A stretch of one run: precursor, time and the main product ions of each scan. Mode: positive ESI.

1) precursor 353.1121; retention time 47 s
strong (>30%): 307.1051
medium (5-30%): 175.0285 219.0504 263.0819 264.0797 308.1138 353.1105
weak (<5%): 97.0432 145.0312 237.0737 281.0938 309.0779 325.1129

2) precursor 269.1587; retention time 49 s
strong (>30%): 101.0577 234.9485
medium (5-30%): 102.0631 145.1089 203.9059 207.1210 216.9336 242.9000 252.9119 260.9136

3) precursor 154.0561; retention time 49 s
strong (>30%): 154.0554
medium (5-30%): 95.0855 106.9945 108.9605 110.0323 113.9641 115.9657 117.9319 125.0048 125.0547 131.9671

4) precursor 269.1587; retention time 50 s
strong (>30%): 252.9636 269.1621
medium (5-30%): 89.0589 101.0612 107.0677 145.0891 151.0988 157.0850 163.1035 194.9072 197.0391 206.0336 226.1343 229.0728 234.9584 249.0843 249.9356 262.0930
weak (<5%): 240.9347

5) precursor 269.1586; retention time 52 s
strong (>30%): 145.0832 269.1580
medium (5-30%): 151.0959 163.0996 176.9685 199.1684 207.1219 225.1283 225.1593 234.9495 250.9340 251.1559

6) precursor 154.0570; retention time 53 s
strong (>30%): 132.0496 154.0557
medium (5-30%): 131.9755 135.0975 135.9442 141.0509
weak (<5%): 78.9981

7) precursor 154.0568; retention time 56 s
strong (>30%): 154.0571
medium (5-30%): 105.0367 110.0306 125.0027 132.0439 134.9860 135.9470 136.0054 143.0361 151.0371
weak (<5%): 142.9193

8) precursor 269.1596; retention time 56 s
strong (>30%): 89.0576 101.0584 107.0708 115.0726 133.0881 135.1052 145.0905 157.0833 163.0986 225.1344 227.0391 234.9462 234.9681 242.9023 251.1533 252.9691 253.2150
medium (5-30%): 212.9142 260.9057

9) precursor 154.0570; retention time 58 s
strong (>30%): 154.0570
medium (5-30%): 116.0481 119.0347 125.0035 132.0433
weak (<5%): 131.9687

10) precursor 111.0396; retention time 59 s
strong (>30%): 87.0050 88.0245 99.0096
medium (5-30%): 96.0865

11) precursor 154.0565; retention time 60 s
strong (>30%): 132.0477 145.0671 154.0558
medium (5-30%): 96.0320 108.0528 118.0922 125.0035 133.9775 137.0659 145.0177

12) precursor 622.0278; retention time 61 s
strong (>30%): 622.0342
medium (5-30%): 164.9578 227.9226 239.0052 241.9421 267.9538 274.9281 373.9744 418.8752 446.8764 474.9102 540.0087 540.0404
weak (<5%): 125.9826 232.9782 311.9510 413.9739 477.9784 525.7289

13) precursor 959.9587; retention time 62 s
strong (>30%): 959.9637
medium (5-30%): 157.0849 362.9178 453.9478 598.7178 600.9265 633.0035 708.7560 753.6783 828.1617 828.8114 830.7381 957.9614
weak (<5%): 632.8480

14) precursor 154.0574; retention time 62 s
strong (>30%): 154.0563
medium (5-30%): 95.0515 105.0610 106.9929 116.0000 119.0163 124.0219 125.0040 133.0148 141.0513 146.9969

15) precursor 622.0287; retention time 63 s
strong (>30%): 622.0266
medium (5-30%): 224.9659 247.9311 270.7909 286.9459 289.9525 291.9698 317.0446 332.9655 351.9638 370.9269 370.9593 399.0026 413.9826 424.8260 435.9836 436.9894 443.7913 471.3351 477.9722 489.9357 497.9898 518.8462 525.3396 529.9329 530.7639 540.0087 558.0030 567.8375 602.0337
weak (<5%): 411.6619 492.7066

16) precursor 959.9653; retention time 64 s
strong (>30%): 271.1006 551.8153 676.7112 677.6778 710.9255 843.2239 848.6777 922.0057 949.9910 957.9877

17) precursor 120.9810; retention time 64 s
strong (>30%): 84.9604 120.9812
medium (5-30%): 102.9718

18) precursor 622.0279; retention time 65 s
strong (>30%): 622.0267
medium (5-30%): 225.9341 248.9164 249.9936 252.9239 254.9317 331.9654 332.8484 354.3408 393.9711 540.0092 550.0913 575.1683
weak (<5%): 249.9246 268.9212 286.9453 288.0533 313.9708 324.9553 350.8779 352.9436 376.8122 394.8398 478.8192 585.7628 588.7885

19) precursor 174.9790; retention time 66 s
strong (>30%): 92.9522 101.0246 106.9900 124.9971 128.0708 130.0657 130.0847 154.0629 156.9765 157.0455 157.9600 158.9672 164.9554
medium (5-30%): 143.0185

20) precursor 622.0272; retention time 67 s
strong (>30%): 622.0270
medium (5-30%): 269.9457 274.9390 288.9237 318.9098 429.3392 466.7870 476.0014 497.9692 529.0225 540.0012 562.9452 580.0898 583.7742 606.7744
weak (<5%): 413.9840 456.0023 477.0052

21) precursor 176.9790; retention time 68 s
strong (>30%): 97.9689 107.9916 142.9820 157.9574 159.9473 160.0959
medium (5-30%): 161.8607

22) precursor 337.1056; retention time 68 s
strong (>30%): 337.1020
medium (5-30%): 230.9692 234.8602 236.8894 277.2040 279.0700 290.8814 296.0660 308.9093 335.2311
weak (<5%): 286.3015

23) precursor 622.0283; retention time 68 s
strong (>30%): 622.0291
medium (5-30%): 168.9732 204.9786 244.9272 250.9109 261.0724 270.9269 283.9445 327.9579 391.9810 393.9646 475.9820 480.7884
weak (<5%): 184.9589 245.9645 331.9462 345.3142 477.9924 478.9869 494.0026 518.6619 558.0032 558.0248 604.8842 620.3208

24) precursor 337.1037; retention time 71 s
strong (>30%): 130.0683 198.9225 220.0681 229.1266 246.0735 294.9191 313.9277 315.3798 330.9322 332.9203
medium (5-30%): 219.2324

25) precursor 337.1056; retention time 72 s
strong (>30%): 337.1077
medium (5-30%): 250.8989 284.9154 297.8971 311.1862 315.0085 316.8886 319.0864
weak (<5%): 224.9381 282.8772

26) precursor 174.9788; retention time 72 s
strong (>30%): 154.0554 174.9798
medium (5-30%): 106.9882 132.0281 137.0295 138.9587 145.0688 148.0212 156.9632 157.9941 158.0133

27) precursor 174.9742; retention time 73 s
strong (>30%): 154.0544
medium (5-30%): 81.0435 154.0845 156.9689 159.0769 163.9748

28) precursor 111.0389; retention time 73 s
strong (>30%): 78.0006 79.0192 88.0251 91.0275 97.0285 99.0543 108.0194

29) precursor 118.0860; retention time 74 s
strong (>30%): 118.0853
medium (5-30%): 116.9648 118.0379
weak (<5%): 117.0668

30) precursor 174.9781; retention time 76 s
strong (>30%): 96.9960 138.9605 154.0599 156.9790 157.0840 158.0023
medium (5-30%): 95.1005

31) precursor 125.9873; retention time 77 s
strong (>30%): 81.0715 84.9582 89.9589 97.0092 98.0604 99.0033 107.0133 108.9899 118.0037
medium (5-30%): 99.0235

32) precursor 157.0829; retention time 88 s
strong (>30%): 157.0858
medium (5-30%): 95.0847 106.9642 111.9710 133.9815 138.9908 139.0780

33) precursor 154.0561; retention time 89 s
strong (>30%): 132.0439 154.0589
medium (5-30%): 100.9924 110.0346 125.9615 136.9541 141.0479 145.0280 145.0560
weak (<5%): 124.9741

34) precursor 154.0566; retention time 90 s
strong (>30%): 154.0566
medium (5-30%): 119.0379 123.0395 125.0040 132.0442 133.0461
weak (<5%): 141.0481

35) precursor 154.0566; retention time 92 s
strong (>30%): 154.0560
medium (5-30%): 132.0443
weak (<5%): 112.0366 123.0364 124.9998 132.0662 133.0403 136.0689 141.0508 146.0282 152.0610

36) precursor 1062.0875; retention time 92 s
strong (>30%): 141.0901 943.9901
medium (5-30%): 233.0902 751.8636 763.6575 889.6718 944.9855 946.0170 966.6932 1040.9619
weak (<5%): 576.5440 949.6193

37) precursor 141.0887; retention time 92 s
strong (>30%): 86.9533 141.0918
medium (5-30%): 82.0224 95.0860 114.0882 120.0160

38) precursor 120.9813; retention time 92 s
strong (>30%): 84.9611 102.9710 120.9814
medium (5-30%): 100.0296

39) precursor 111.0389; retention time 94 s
strong (>30%): 88.0233 90.5268 99.5316
medium (5-30%): 74.9758 87.5055 99.6618 101.1864
weak (<5%): 108.5338

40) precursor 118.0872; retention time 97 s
strong (>30%): 118.0874

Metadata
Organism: Homo sapiens
MS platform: maXis
Study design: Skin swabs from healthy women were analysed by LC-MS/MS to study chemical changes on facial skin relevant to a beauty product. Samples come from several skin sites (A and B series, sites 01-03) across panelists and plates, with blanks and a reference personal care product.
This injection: material: facial skin swab; clinical group: healthy; extract: ethanol-water 1:1; method: C18 reverse phase, ESI positive, maXis
Project: Shiseido skin samples
